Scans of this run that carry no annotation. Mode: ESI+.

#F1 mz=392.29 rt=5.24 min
195.064 : 14;
168.037 : 29;
167.034 : 62;
163.075 : 117;
150.027 : 465;
149.023 : 1000;
105.034 : 75

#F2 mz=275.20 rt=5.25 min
275.200 : 1000;
257.190 : 202;
247.206 : 101;
239.179 : 67;
229.194 : 199;
215.179 : 38;
215.142 : 27;
197.133 : 55;
177.128 : 33;
173.132 : 97;
169.031 : 198;
163.112 : 41;
161.132 : 105;
159.116 : 173;
157.101 : 63;
149.096 : 750;
147.117 : 326;
145.101 : 200;
137.096 : 35;
135.117 : 87;
135.080 : 100;
133.101 : 484;
133.076 : 204;
131.085 : 167;
125.096 : 154;
123.117 : 77;
123.080 : 401;
121.102 : 151;
121.065 : 37;
119.086 : 338;
117.070 : 38;
109.102 : 279;
109.065 : 31;
107.086 : 357;
107.049 : 105;
105.070 : 771

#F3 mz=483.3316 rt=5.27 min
465.321 : 119;
447.309 : 502;
429.299 : 1000;
419.315 : 515;
411.289 : 215;
401.304 : 636;
393.279 : 50;
383.294 : 130;
373.309 : 28;
365.286 : 21;
355.300 : 18;
349.236 : 23;
333.242 : 37;
331.226 : 29;
321.241 : 84;
317.209 : 25;
313.216 : 21;
307.227 : 21;
305.247 : 27;
303.195 : 45;
299.200 : 20;
287.200 : 33;
285.185 : 20;
277.216 : 54;
275.200 : 24;
259.205 : 21;
189.112 : 89;
171.101 : 27;
153.091 : 28;
139.112 : 34;
135.080 : 25;
133.101 : 22;
125.096 : 79;
109.101 : 40;
109.065 : 557;
107.086 : 34

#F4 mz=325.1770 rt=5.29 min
213.052 : 195;
156.990 : 1000;
138.979 : 307;
110.984 : 35

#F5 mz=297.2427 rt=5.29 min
279.231 : 571;
261.221 : 666;
243.210 : 207;
233.226 : 117;
219.210 : 120;
212.985 : 119;
183.137 : 157;
181.158 : 117;
181.123 : 103;
173.132 : 105;
163.112 : 129;
159.117 : 168;
155.143 : 543;
149.133 : 212;
149.096 : 387;
147.117 : 108;
145.101 : 142;
141.127 : 357;
139.111 : 302;
137.132 : 289;
137.096 : 108;
135.117 : 477;
135.080 : 247;
133.101 : 185;
131.086 : 231;
127.112 : 183;
125.096 : 224;
123.117 : 437;
123.081 : 118;
121.101 : 1000;
119.085 : 228;
111.081 : 115;
109.101 : 483;
107.086 : 600;
105.070 : 130;
105.034 : 130

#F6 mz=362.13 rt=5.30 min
359.080 : 25;
341.070 : 39;
295.085 : 11;
237.043 : 14;
215.022 : 51;
197.012 : 145;
179.001 : 32;
165.081 : 112;
164.079 : 177;
163.075 : 445;
107.040 : 15;
106.037 : 89;
105.034 : 1000

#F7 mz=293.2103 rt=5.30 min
293.210 : 672;
275.200 : 408;
253.015 : 162;
247.205 : 1000;
235.004 : 69;
229.195 : 88;
212.984 : 123;
209.118 : 82;
195.138 : 97;
183.138 : 73;
182.974 : 104;
179.143 : 604;
177.127 : 73;
163.111 : 208;
161.132 : 60;
151.112 : 173;
151.075 : 60;
150.984 : 171;
149.096 : 474;
147.117 : 89;
145.101 : 95;
135.117 : 124;
135.081 : 105;
133.101 : 138;
131.085 : 182;
130.979 : 184;
127.112 : 280;
125.060 : 61;
121.101 : 142;
119.086 : 118;
117.070 : 80;
111.080 : 66;
109.101 : 179;
109.065 : 85;
107.086 : 167;
105.070 : 151

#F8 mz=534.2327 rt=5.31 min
505.141 : 120;
504.140 : 522;
503.137 : 510;
400.115 : 15;
399.110 : 14;
382.103 : 16;
381.102 : 38;
363.131 : 22;
362.126 : 20;
359.078 : 16;
341.068 : 20;
227.127 : 21;
197.012 : 63;
193.086 : 66;
189.112 : 15;
179.001 : 13;
164.078 : 110;
163.075 : 490;
149.060 : 770;
113.060 : 16;
106.037 : 174;
105.034 : 1000

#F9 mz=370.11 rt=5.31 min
357.041 : 65;
339.031 : 14;
317.009 : 25;
311.056 : 13;
278.219 : 16;
254.019 : 12;
253.015 : 135;
235.005 : 79;
212.985 : 12;
209.026 : 12;
182.974 : 21;
164.079 : 26;
163.075 : 524;
150.983 : 15;
130.979 : 28;
106.037 : 32;
105.034 : 1000

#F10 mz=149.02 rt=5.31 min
149.023 : 236;
131.049 : 12;
121.028 : 43;
105.034 : 1000

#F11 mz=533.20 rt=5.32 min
521.148 : 28;
504.141 : 93;
503.137 : 946;
399.111 : 48;
381.100 : 53;
362.127 : 116;
359.081 : 31;
341.068 : 39;
295.085 : 24;
215.022 : 30;
197.012 : 91;
179.002 : 19;
164.078 : 21;
163.075 : 556;
106.037 : 21;
105.034 : 1000

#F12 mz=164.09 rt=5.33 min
106.037 : 1000;
105.034 : 443

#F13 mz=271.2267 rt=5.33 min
271.226 : 229;
253.216 : 80;
235.205 : 185;
225.221 : 205;
217.195 : 408;
207.210 : 362;
193.195 : 47;
179.143 : 80;
175.148 : 138;
165.127 : 100;
163.148 : 55;
161.132 : 262;
153.127 : 112;
151.148 : 231;
151.112 : 106;
149.132 : 208;
147.117 : 339;
139.112 : 121;
137.132 : 373;
137.096 : 67;
135.117 : 427;
133.101 : 292;
129.127 : 64;
127.112 : 55;
125.132 : 95;
125.096 : 108;
123.117 : 639;
121.101 : 410;
119.086 : 120;
115.112 : 76;
113.097 : 95;
111.117 : 474;
111.081 : 104;
109.101 : 1000;
107.086 : 214;
105.070 : 97

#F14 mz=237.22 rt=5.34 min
237.221 : 857;
220.092 : 15;
219.210 : 1000;
219.138 : 50;
219.090 : 73;
209.094 : 30;
193.074 : 24;
191.179 : 30;
191.143 : 17;
182.106 : 55;
181.159 : 22;
177.164 : 93;
173.101 : 19;
167.143 : 27;
164.096 : 21;
163.148 : 353;
153.127 : 57;
151.148 : 58;
149.132 : 577;
141.128 : 22;
141.091 : 19;
139.111 : 98;
137.132 : 231;
135.117 : 731;
131.086 : 25;
127.112 : 16;
125.132 : 53;
125.096 : 93;
123.117 : 420;
121.101 : 692;
113.096 : 76;
111.117 : 157;
111.081 : 132;
109.101 : 448;
107.086 : 360;
105.034 : 14

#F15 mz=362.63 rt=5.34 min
359.080 : 22;
341.069 : 21;
215.022 : 64;
197.012 : 129;
179.002 : 24;
165.081 : 218;
164.079 : 337;
163.075 : 572;
107.040 : 26;
106.037 : 207;
105.034 : 1000

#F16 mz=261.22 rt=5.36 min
261.221 : 806;
243.210 : 1000;
238.140 : 61;
217.195 : 83;
215.179 : 58;
203.178 : 16;
201.164 : 57;
189.163 : 19;
187.148 : 191;
184.099 : 18;
177.164 : 111;
177.128 : 19;
175.148 : 72;
173.132 : 204;
165.163 : 17;
163.148 : 209;
161.132 : 172;
159.117 : 180;
149.132 : 212;
149.096 : 40;
149.023 : 167;
147.116 : 170;
145.101 : 192;
137.132 : 24;
137.096 : 22;
135.117 : 262;
133.101 : 162;
131.085 : 219;
123.117 : 52;
121.101 : 274;
119.085 : 137;
117.070 : 51;
109.101 : 119;
109.065 : 15;
107.086 : 227;
105.070 : 121

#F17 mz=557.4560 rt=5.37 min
557.456 : 1000;
539.443 : 100;
521.434 : 121;
487.379 : 51;
415.357 : 82;
401.341 : 56;
387.326 : 48;
317.246 : 67;
303.231 : 43;
267.210 : 48;
245.226 : 42;
231.210 : 52;
215.180 : 42;
213.164 : 44;
211.148 : 44;
201.163 : 62;
197.133 : 59;
189.164 : 52;
187.148 : 76;
175.148 : 106;
173.132 : 69;
161.132 : 86;
159.117 : 55;
149.132 : 42;
147.116 : 48;
145.101 : 79;
137.133 : 54;
135.117 : 45;
133.101 : 68;
131.085 : 63;
123.117 : 76;
121.101 : 59;
119.086 : 139;
109.101 : 98;
107.086 : 68;
105.070 : 81

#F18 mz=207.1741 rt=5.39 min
207.174 : 141;
189.164 : 88;
147.117 : 23;
133.101 : 91;
123.117 : 17;
119.086 : 22;
109.101 : 28;
109.065 : 12;
107.086 : 1000;
105.070 : 111

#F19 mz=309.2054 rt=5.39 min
309.206 : 239;
291.195 : 589;
281.211 : 33;
273.184 : 79;
263.200 : 506;
245.190 : 1000;
235.206 : 28;
207.138 : 65;
193.122 : 450;
179.141 : 39;
179.106 : 364;
175.111 : 42;
171.117 : 32;
167.107 : 27;
165.127 : 50;
161.132 : 28;
151.111 : 240;
149.096 : 30;
147.117 : 58;
147.080 : 64;
145.102 : 42;
143.070 : 31;
137.096 : 38;
135.117 : 29;
133.101 : 63;
131.085 : 36;
127.112 : 52;
125.096 : 29;
125.060 : 55;
123.044 : 33;
121.101 : 36;
119.086 : 63;
109.101 : 83;
109.028 : 54;
107.086 : 59;
105.070 : 38

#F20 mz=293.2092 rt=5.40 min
293.209 : 1000;
275.200 : 187;
257.189 : 29;
247.205 : 375;
229.195 : 26;
212.984 : 43;
193.158 : 50;
177.127 : 52;
177.091 : 23;
173.133 : 30;
163.111 : 77;
159.116 : 60;
153.054 : 23;
151.112 : 189;
149.096 : 107;
147.116 : 70;
145.101 : 60;
141.127 : 79;
137.096 : 28;
135.117 : 55;
135.080 : 96;
133.101 : 78;
131.085 : 56;
125.096 : 85;
125.060 : 66;
123.117 : 30;
123.081 : 112;
121.101 : 97;
121.064 : 27;
119.086 : 89;
117.070 : 50;
109.101 : 59;
109.065 : 24;
107.086 : 129;
107.049 : 53;
105.070 : 83

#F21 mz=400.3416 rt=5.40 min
400.341 : 1000;
341.268 : 268;
257.247 : 22;
239.237 : 124;
144.102 : 113;
137.132 : 17;
125.132 : 5;
123.117 : 24;
109.101 : 36;
105.034 : 6

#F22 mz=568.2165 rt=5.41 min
193.086 : 128;
149.060 : 1000;
105.034 : 126

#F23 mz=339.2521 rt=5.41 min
339.250 : 824;
321.242 : 563;
303.230 : 221;
261.222 : 158;
243.210 : 110;
237.149 : 136;
203.128 : 82;
191.143 : 98;
177.127 : 85;
173.132 : 146;
167.143 : 90;
167.106 : 232;
165.127 : 101;
163.148 : 132;
161.132 : 102;
159.117 : 125;
153.127 : 91;
149.132 : 224;
149.096 : 238;
147.117 : 122;
145.101 : 107;
139.112 : 459;
137.132 : 164;
135.117 : 405;
133.101 : 237;
131.085 : 223;
125.096 : 130;
123.117 : 117;
121.101 : 1000;
119.086 : 193;
111.117 : 115;
111.081 : 78;
109.101 : 284;
109.065 : 117;
107.086 : 492;
105.070 : 159

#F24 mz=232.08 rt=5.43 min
215.022 : 227;
198.015 : 15;
197.012 : 619;
179.001 : 119;
163.075 : 30;
160.990 : 20;
106.037 : 23;
105.034 : 1000

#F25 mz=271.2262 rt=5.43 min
271.228 : 63;
253.216 : 48;
235.204 : 184;
225.221 : 194;
217.195 : 436;
207.210 : 110;
189.163 : 32;
179.143 : 44;
175.148 : 98;
165.127 : 115;
161.132 : 243;
155.143 : 39;
153.127 : 101;
151.148 : 152;
151.112 : 52;
149.133 : 53;
147.116 : 169;
141.126 : 39;
139.112 : 37;
137.132 : 250;
137.096 : 62;
135.117 : 199;
133.101 : 388;
127.112 : 570;
125.133 : 26;
125.096 : 32;
123.117 : 281;
123.080 : 39;
121.101 : 213;
119.086 : 216;
113.096 : 1000;
111.117 : 292;
111.081 : 63;
109.101 : 572;
107.086 : 288;
105.070 : 111

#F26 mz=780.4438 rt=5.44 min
438.297 : 81;
420.287 : 154;
364.261 : 87;
284.294 : 418;
266.284 : 1000;
155.010 : 55;
142.026 : 14

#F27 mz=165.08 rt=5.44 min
165.081 : 1000;
141.978 : 14;
107.040 : 982;
106.037 : 831;
105.034 : 809

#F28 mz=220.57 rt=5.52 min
215.023 : 75;
197.012 : 203;
179.001 : 79;
163.075 : 231;
160.991 : 12;
106.037 : 16;
105.034 : 1000

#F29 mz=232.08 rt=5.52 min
215.022 : 217;
198.015 : 18;
197.012 : 567;
179.001 : 116;
173.049 : 10;
163.075 : 80;
160.990 : 18;
106.037 : 28;
105.034 : 1000

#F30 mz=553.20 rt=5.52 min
553.204 : 1000;
431.167 : 288;
373.126 : 11;
361.126 : 7;
333.094 : 306;
243.099 : 5;
233.078 : 23

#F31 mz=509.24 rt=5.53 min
504.141 : 88;
503.137 : 948;
400.114 : 16;
399.111 : 245;
382.106 : 32;
381.100 : 423;
362.127 : 29;
319.049 : 54;
301.109 : 89;
301.038 : 62;
295.085 : 32;
261.078 : 50;
249.096 : 18;
240.091 : 53;
215.022 : 31;
209.064 : 41;
197.012 : 104;
164.079 : 25;
163.075 : 800;
106.037 : 18;
105.034 : 1000

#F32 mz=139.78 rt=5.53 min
116.972 : 151;
116.966 : 1000;
111.968 : 76

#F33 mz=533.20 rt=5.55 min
521.147 : 75;
515.357 : 14;
504.141 : 82;
503.137 : 1000;
399.111 : 300;
382.100 : 14;
381.101 : 360;
376.097 : 14;
319.048 : 32;
301.108 : 102;
301.039 : 30;
295.085 : 19;
277.077 : 16;
261.078 : 27;
249.096 : 53;
215.023 : 17;
209.063 : 23;
197.012 : 112;
164.078 : 55;
163.075 : 816;
150.063 : 16;
149.059 : 26;
133.086 : 32;
106.037 : 30;
105.034 : 986;
102.874 : 13

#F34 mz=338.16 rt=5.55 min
334.178 : 12;
333.173 : 245;
320.198 : 127;
309.140 : 11;
299.117 : 67;
295.225 : 13;
295.117 : 13;
295.086 : 95;
295.028 : 18;
287.115 : 15;
281.105 : 125;
277.074 : 14;
273.101 : 47;
269.106 : 51;
267.091 : 14;
263.094 : 13;
261.102 : 11;
255.090 : 127;
243.090 : 40;
229.075 : 14;
217.075 : 12;
215.023 : 63;
209.065 : 12;
199.065 : 20;
197.012 : 168;
179.002 : 38;
163.075 : 431;
157.051 : 11;
109.102 : 20;
106.037 : 10;
105.034 : 1000

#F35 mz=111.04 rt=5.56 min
111.117 : 53;
111.092 : 217;
111.081 : 1000;
111.045 : 338

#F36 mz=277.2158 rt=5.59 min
277.216 : 1000;
259.205 : 95;
249.221 : 97;
237.786 : 50;
235.169 : 57;
231.211 : 157;
231.090 : 157;
216.251 : 51;
213.079 : 183;
207.138 : 75;
189.126 : 52;
179.143 : 60;
177.127 : 54;
175.148 : 161;
171.117 : 169;
165.127 : 268;
163.148 : 98;
161.132 : 315;
159.116 : 55;
157.101 : 61;
151.112 : 624;
149.132 : 342;
147.117 : 347;
143.086 : 64;
135.117 : 352;
135.081 : 59;
133.101 : 439;
131.085 : 152;
125.096 : 77;
123.117 : 153;
123.080 : 65;
121.102 : 281;
119.086 : 346;
109.101 : 307;
107.086 : 625;
105.070 : 390

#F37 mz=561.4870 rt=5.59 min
561.487 : 1000;
543.476 : 474;
525.466 : 156;
477.393 : 106;
463.377 : 200;
449.362 : 142;
445.363 : 112;
427.356 : 116;
419.388 : 321;
417.376 : 128;
405.372 : 290;
391.356 : 154;
335.294 : 99;
321.278 : 247;
319.261 : 101;
315.232 : 98;
307.263 : 367;
293.247 : 265;
279.231 : 110;
223.169 : 94;
209.153 : 101;
195.137 : 100;
187.148 : 90;
173.132 : 129;
165.164 : 111;
159.117 : 94;
151.148 : 138;
149.132 : 108;
137.132 : 145;
135.117 : 170;
133.086 : 135;
123.117 : 202;
121.101 : 161;
119.086 : 105;
109.101 : 411;
107.086 : 106

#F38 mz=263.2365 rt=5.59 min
263.237 : 1000;
245.226 : 957;
219.211 : 70;
217.195 : 40;
217.074 : 36;
205.195 : 38;
203.180 : 63;
199.064 : 50;
191.179 : 41;
189.163 : 120;
181.158 : 20;
179.179 : 108;
177.163 : 80;
175.148 : 238;
167.143 : 33;
165.164 : 152;
163.148 : 206;
161.132 : 263;
151.148 : 92;
151.111 : 33;
149.132 : 260;
147.117 : 266;
141.127 : 17;
137.132 : 109;
137.096 : 57;
135.117 : 275;
133.101 : 352;
127.112 : 18;
123.117 : 348;
121.101 : 254;
119.086 : 241;
113.096 : 34;
111.081 : 34;
109.101 : 586;
107.086 : 179;
105.070 : 146

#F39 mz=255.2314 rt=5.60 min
237.221 : 194;
228.070 : 37;
219.210 : 680;
213.111 : 39;
207.927 : 42;
195.138 : 197;
181.159 : 72;
177.164 : 161;
173.133 : 217;
167.143 : 217;
163.148 : 438;
159.117 : 63;
154.852 : 37;
153.127 : 348;
151.148 : 60;
149.132 : 931;
145.101 : 41;
145.076 : 38;
143.106 : 65;
139.111 : 374;
137.132 : 181;
135.117 : 1000;
129.092 : 46;
125.096 : 490;
123.117 : 342;
121.101 : 897;
115.075 : 94;
113.097 : 64;
111.117 : 316;
111.081 : 347;
109.102 : 477;
107.086 : 575;
101.097 : 33;
101.060 : 46

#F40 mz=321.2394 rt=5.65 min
321.239 : 634;
303.230 : 51;
293.164 : 44;
275.153 : 1000;
257.142 : 587;
155.140 : 25;
100.023 : 25

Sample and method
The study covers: Homo sapiens, Felis catus
Acquired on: qExactive
Study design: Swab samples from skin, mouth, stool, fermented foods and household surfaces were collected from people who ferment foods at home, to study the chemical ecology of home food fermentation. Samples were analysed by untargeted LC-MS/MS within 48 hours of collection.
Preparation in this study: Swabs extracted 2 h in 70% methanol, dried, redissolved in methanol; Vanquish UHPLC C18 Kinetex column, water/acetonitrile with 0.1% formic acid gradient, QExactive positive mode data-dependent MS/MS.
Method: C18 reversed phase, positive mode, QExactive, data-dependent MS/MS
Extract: 70% methanol swab extract
Project: Fermentation Festival Samples GNPS
